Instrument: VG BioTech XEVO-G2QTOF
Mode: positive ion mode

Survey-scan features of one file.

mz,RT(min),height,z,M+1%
112.017,4.46,3.4e2,-,-
236.167,4.46,3.0e2,-,-
182.985,4.46,4.5e2,-,-
469.185,4.47,3.2e2,-,-
209.153,4.47,5.6e2,-,-
127.040,4.47,3.0e2,-,-
648.116,4.47,2.9e2,-,-
541.199,4.47,2.8e2,-,-
113.964,4.47,3.2e2,-,-
182.984,4.48,3.2e2,-,-
335.062,4.49,4.0e2,-,-
279.092,4.49,2.9e2,-,-
112.020,4.49,3.3e2,-,-
340.076,4.50,2.8e2,-,-
647.137,4.51,5.3e2,-,-
191.144,4.52,4.1e2,-,-
182.985,4.52,4.5e2,-,-
113.962,4.52,3.4e2,-,-
340.081,4.52,3.4e2,-,-
199.988,4.53,3.2e2,-,-
128.951,4.53,3.5e2,-,-
158.003,4.54,4.9e2,-,-
472.161,4.54,2.9e2,-,-
141.959,4.54,4.3e2,-,-
472.153,4.54,3.2e2,-,-
159.962,4.55,2.9e2,-,-
112.017,4.55,4.0e2,-,-
176.111,4.55,3.3e2,-,-
335.061,4.55,3.6e2,-,-
425.159,4.55,3.0e2,-,-
207.140,4.55,4.7e2,-,-
236.170,4.55,3.1e2,-,-
207.070,4.56,4.3e2,-,-
169.978,4.56,2.9e2,-,-
425.164,4.57,3.0e2,-,-
176.112,4.57,3.4e2,-,-
648.129,4.58,2.7e2,-,-
207.136,4.59,2.6e2,-,-
128.951,4.60,4.0e2,-,-
113.963,4.60,2.9e2,-,-
647.120,4.60,5.6e2,-,-
797.319,4.61,2.6e2,-,-
231.053,4.61,2.6e2,-,-
199.986,4.62,2.9e2,-,-
207.063,4.62,4.3e2,-,-
409.085,4.63,3.1e2,-,-
141.959,4.63,3.6e2,-,-
335.059,4.63,3.6e2,-,-
207.103,4.63,3.0e2,-,-
154.990,4.64,3.3e2,-,-
416.265,4.64,3.0e2,-,-
133.101,4.64,5.2e2,-,-
388.158,4.65,4.2e2,-,-
133.104,4.65,3.2e2,-,-
161.094,4.65,2.8e2,-,-
502.174,4.65,4.1e2,-,-
209.157,4.65,3.8e2,-,-
199.989,4.66,3.0e2,-,-
502.169,4.67,3.6e2,-,-
158.003,4.67,3.0e2,-,-
592.183,4.67,3.9e2,-,-
577.192,4.67,3.4e2,-,-
592.175,4.67,3.9e2,-,-
169.977,4.67,2.6e2,-,-
384.149,4.67,3.7e2,-,-
124.112,4.68,4.4e2,-,-
384.155,4.69,4.6e2,-,-
467.099,4.69,3.3e2,-,-
541.197,4.69,5.2e2,-,-
1202.399,4.69,2.6e2,-,-
128.951,4.70,3.5e2,-,-
156.965,4.70,3.3e2,-,-
207.139,4.70,5.6e2,-,-
158.003,4.70,3.7e2,-,-
182.988,4.70,3.8e2,-,-
541.190,4.70,2.8e2,-,-
154.993,4.70,2.7e2,-,-
113.963,4.70,2.8e2,-,-
182.985,4.70,4.3e2,-,-
236.166,4.70,2.8e2,-,-
184.984,4.71,3.0e2,-,-
222.103,4.71,3.6e2,-,-
466.102,4.71,2.6e2,-,-
192.066,4.72,4.2e2,-,-
199.985,4.72,3.0e2,-,-
141.959,4.72,3.9e2,-,-
576.175,4.72,3.8e2,-,-
647.123,4.73,3.8e2,-,-
236.169,4.73,3.1e2,-,-
112.018,4.74,4.8e2,-,-
182.989,4.74,3.4e2,-,-
199.985,4.74,3.2e2,-,-
154.991,4.75,2.9e2,-,-
199.989,4.76,3.6e2,-,-
205.123,4.76,3.9e2,-,-
207.067,4.76,4.5e2,-,-
141.956,4.77,2.7e2,-,-
199.988,4.77,3.6e2,-,-
158.005,4.80,3.2e2,-,-
171.991,4.80,3.6e2,-,-
